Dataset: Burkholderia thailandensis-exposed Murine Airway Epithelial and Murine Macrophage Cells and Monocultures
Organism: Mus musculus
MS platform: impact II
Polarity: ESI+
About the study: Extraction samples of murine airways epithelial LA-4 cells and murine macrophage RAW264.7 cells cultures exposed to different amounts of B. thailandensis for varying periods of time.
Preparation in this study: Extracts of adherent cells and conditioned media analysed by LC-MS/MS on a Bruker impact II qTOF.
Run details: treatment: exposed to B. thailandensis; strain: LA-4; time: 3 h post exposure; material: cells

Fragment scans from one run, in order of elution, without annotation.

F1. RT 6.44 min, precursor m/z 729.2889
MZ:
90.0540 160.0421 200.0379 217.0638 234.0578 335.1059 367.1320
height:
0.050 0.668 0.032 0.190 0.048 0.191 1.000

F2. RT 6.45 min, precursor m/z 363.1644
MZ:
91.0534 114.0366 116.0702 143.0632 160.0420 185.0699 202.0311 217.0642
height:
0.224 0.227 0.049 0.033 1.000 0.042 0.091 0.264

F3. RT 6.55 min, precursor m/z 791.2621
MZ:
90.0539 114.0362 160.0422 176.0704 217.0637 266.1021 335.1060 367.1321 425.1375
height:
0.021 0.033 1.000 0.081 0.218 0.088 0.281 0.312 0.832

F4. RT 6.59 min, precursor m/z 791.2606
MZ:
114.0363 160.0422 176.0710 217.0634 266.1013 335.1065 367.1322 425.1373
height:
0.035 1.000 0.090 0.224 0.070 0.276 0.259 0.731

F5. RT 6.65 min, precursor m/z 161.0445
MZ:
70.0637 84.0791 87.0255 114.0363 161.0457
height:
0.058 0.033 0.222 1.000 0.047

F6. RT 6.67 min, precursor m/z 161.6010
MZ:
70.0637 87.0251 114.0364 160.0421
height:
0.044 0.194 1.000 0.739

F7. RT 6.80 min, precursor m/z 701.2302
MZ:
90.0544 160.0419 200.0376 217.0634 335.1054 367.1320
height:
0.102 0.856 0.049 0.260 0.222 1.000

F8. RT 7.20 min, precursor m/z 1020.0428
MZ:
173.1281 970.0155 1020.0444
height:
0.138 0.276 1.000

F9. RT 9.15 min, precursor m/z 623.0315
MZ:
69.0324 155.0698 241.1062 345.1547 393.9723 540.0052
height:
0.438 1.000 0.422 0.353 0.382 0.851

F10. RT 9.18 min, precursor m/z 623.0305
MZ:
69.0326 155.0703 259.1177 345.1553 393.9718 540.0071
height:
0.569 1.000 0.425 0.254 0.354 0.681

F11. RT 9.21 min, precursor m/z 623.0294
MZ:
69.0323 155.0700 173.0808 259.1185 345.1535 431.1902
height:
0.495 1.000 0.189 0.272 0.328 0.152

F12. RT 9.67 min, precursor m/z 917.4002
MZ:
86.0955 120.0798 223.0205 326.1695
height:
1.000 0.728 0.631 0.195

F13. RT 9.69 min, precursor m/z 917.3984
MZ:
72.0800 86.0957 136.0751 223.0214 917.3975
height:
0.036 0.252 0.172 0.122 1.000

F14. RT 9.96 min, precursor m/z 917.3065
MZ:
72.0797 86.0958
height:
0.162 1.000

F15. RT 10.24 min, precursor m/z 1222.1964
MZ:
259.0930 312.1184 441.1623 528.1934 624.2281 642.2388 755.3229 1219.6254 1219.9148 1220.6274
height:
0.251 0.430 1.000 0.411 0.446 0.418 0.971 0.365 0.367 0.168

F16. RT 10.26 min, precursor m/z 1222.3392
MZ:
259.0926 312.1185 441.1616 528.1935 624.2272 642.2386 755.3215 1219.9093 1220.6318 1222.3424
height:
0.026 0.051 0.110 0.050 0.055 0.053 0.104 0.038 0.017 1.000

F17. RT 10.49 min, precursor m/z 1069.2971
MZ:
84.0435 86.0955 120.0802 173.1279 201.1229 216.0978 259.0928 288.1541 312.1192 441.1615
height:
0.512 0.556 1.000 0.670 0.673 0.998 0.663 0.517 0.982 0.789

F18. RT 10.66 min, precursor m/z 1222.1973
MZ:
441.1602 1219.9119
height:
1.000 0.456

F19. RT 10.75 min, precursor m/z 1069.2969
MZ:
72.0804 86.0953 120.0803 173.1284 216.0977 288.1545 312.1213 441.1628
height:
0.279 0.435 0.985 0.662 1.000 0.407 0.695 0.481

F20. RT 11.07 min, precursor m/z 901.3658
MZ:
281.0995 367.1366 385.1469 453.1737 471.1856 539.2109 557.2205 625.2485 643.2573 901.3679
height:
0.163 0.240 0.072 0.201 0.097 0.128 0.074 0.069 0.044 1.000

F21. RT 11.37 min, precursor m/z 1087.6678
MZ:
104.1063 184.0727 258.1105 526.3297 544.3401 568.3405 1087.6725
height:
0.713 0.833 0.025 0.066 1.000 0.037 0.832

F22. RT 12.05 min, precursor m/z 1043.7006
MZ:
104.1063 184.0730 258.1113 504.3467 522.3561 1043.7046
height:
0.535 0.731 0.028 0.071 1.000 0.728

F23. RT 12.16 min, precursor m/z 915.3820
MZ:
281.0999 367.1364 381.1525 385.1453 453.1734 467.1890 471.1846 553.2267 557.2206 915.3825
height:
0.145 0.146 0.125 0.084 0.103 0.135 0.105 0.110 0.079 1.000

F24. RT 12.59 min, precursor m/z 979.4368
MZ:
69.0325 155.0697 173.0806 241.1075 345.1550 431.1906 463.2189 517.2293 603.2661 893.4026
height:
0.297 1.000 0.108 0.135 0.092 0.077 0.045 0.065 0.058 0.046

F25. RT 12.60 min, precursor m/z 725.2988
MZ:
195.0623 281.0995 295.1147 367.1367 381.1524 453.1730 467.1895 553.2256 725.2983
height:
0.179 0.499 0.207 0.332 0.228 0.108 0.106 0.053 1.000

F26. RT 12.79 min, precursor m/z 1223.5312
MZ:
69.0325 155.0696 241.1068 259.1174 327.1435 345.1545 431.1932 689.3027 775.3391 1223.5355
height:
0.113 1.000 0.262 0.092 0.076 0.076 0.040 0.028 0.024 0.123

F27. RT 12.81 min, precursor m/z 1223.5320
MZ:
155.0696 241.1066 259.1178 431.1902 1223.5310
height:
1.000 0.260 0.100 0.042 0.149

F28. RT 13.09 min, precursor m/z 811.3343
MZ:
184.0728 195.0622 281.0993 295.1155 367.1375 381.1519 453.1738 467.1902 539.2088 811.3339
height:
0.293 0.144 0.441 0.162 0.369 0.176 0.209 0.158 0.083 1.000

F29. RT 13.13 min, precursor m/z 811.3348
MZ:
184.0734 195.0629 281.1002 367.1370 381.1533 467.1907 639.2624 811.3368
height:
0.482 0.150 0.472 0.415 0.210 0.159 0.038 1.000

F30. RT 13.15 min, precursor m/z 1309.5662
MZ:
69.0323 155.0698 241.1074 327.1445 345.1554 431.1923 524.3704 775.3389 1309.5704
height:
0.128 1.000 0.330 0.120 0.090 0.039 0.022 0.031 0.177
